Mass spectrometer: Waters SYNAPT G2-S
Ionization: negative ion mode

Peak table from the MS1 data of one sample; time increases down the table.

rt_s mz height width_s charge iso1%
30 194.904 1.5e2 19 - -
31 338.819 1.8e2 11 - -
32 101.940 1.7e2 10 - -
32 102.948 1.4e2 10 - -
32 371.842 1.2e2 22 - -
32 264.872 1.2e2 10 - -
32 224.904 7.2e1 8 - -
32 160.892 6.2e1 10 - -
33 178.949 2.3e2 8 - -
33 226.918 2.2e2 18 - -
33 190.929 2.2e2 12 - -
33 154.895 1.7e2 10 - -
33 274.826 1.2e2 17 - -
35 218.999 1.6e2 12 - -
35 146.938 1.0e2 11 - -
37 195.912 1.7e2 20 - -
37 390.832 1.2e2 4 - -
41 191.019 1.7e2 14 - -
42 272.829 1.0e2 11 - -
43 154.896 1.1e2 11 - -
43 224.905 6.5e1 9 - -
44 330.843 2.2e2 9 - -
44 262.867 8.7e1 10 - -
44 156.892 7.9e1 11 - -
46 258.992 1.5e2 21 - -
46 336.859 1.1e2 15 - -
47 197.893 1.1e2 11 - -
48 315.826 1.5e2 14 - -
48 352.855 1.1e2 9 - -
48 188.923 7.8e1 6 - -
48 326.848 6.9e1 11 - -
49 204.982 1.9e2 16 - -
49 300.862 1.1e2 25 - -
50 309.869 1.1e2 10 - -
50 256.852 1.1e2 10 - -
50 194.929 1.0e2 7 - -
51 226.916 1.2e2 5 - -
51 151.887 7.2e1 13 - -
53 178.977 7.6e1 10 - -
54 206.974 1.2e2 11 - -
54 320.937 7.2e1 13 - -
55 207.932 1.7e2 9 - -
55 194.905 1.3e2 39 - -
55 178.050 1.0e2 7 - -
57 224.904 1.4e2 7 - -
58 162.894 1.2e2 30 - -
58 291.864 1.2e2 7 - -
58 378.858 8.7e1 11 - -
58 182.949 5.5e1 10 - -
59 384.874 9.4e1 10 - -
59 158.894 6.4e1 10 - -
60 241.882 2.4e2 19 - -
60 212.983 1.2e2 27 - -
60 248.849 6.6e1 11 - -
61 243.881 1.4e2 12 - -
61 381.834 1.0e2 10 - -
62 278.881 2.0e2 8 - -
62 264.873 1.9e2 17 - -
62 374.809 7.5e1 11 - -
63 152.898 6.5e1 10 - -
68 309.871 1.2e2 25 - -
68 384.874 9.1e1 11 - -
69 352.824 1.4e2 10 - -
69 343.917 9.1e1 12 - -
69 291.867 8.6e1 11 - -
69 151.887 7.5e1 7 - -
69 160.892 6.6e1 13 - -
71 178.949 1.1e2 26 - -
71 391.842 1.0e2 6 - -
71 182.907 9.4e1 19 - -
71 133.931 6.7e1 15 - -
72 164.927 1.1e2 15 - -
73 180.973 2.1e2 14 - -
73 150.916 8.8e1 33 - -
73 390.830 6.0e1 12 - -
75 218.982 8.3e1 11 - -
76 247.841 1.4e2 6 - -
76 102.948 9.9e1 11 - -
77 206.972 1.4e2 8 - -
79 226.917 2.4e2 6 - -
79 631.188 2.3e2 30 - -
79 156.894 1.0e2 18 - -
80 276.846 1.5e2 10 - -
82 146.938 1.1e2 8 - -
83 310.870 2.3e2 13 - -
83 197.892 2.0e2 5 - -
83 247.838 1.9e2 12 - -
83 189.039 1.4e2 11 - -
83 446.846 1.0e2 7 - -
84 195.912 1.6e2 64 - -
84 130.041 9.7e1 19 - -
85 316.891 1.9e2 18 - -
85 118.943 9.0e1 8 - -
86 384.883 9.9e1 11 - -
86 111.008 8.9e1 11 - -
87 218.980 7.8e1 8 - -
88 150.915 1.2e2 8 - -
91 238.893 1.6e2 14 - -
91 310.867 7.4e1 10 - -
92 310.932 9.9e1 30 - -
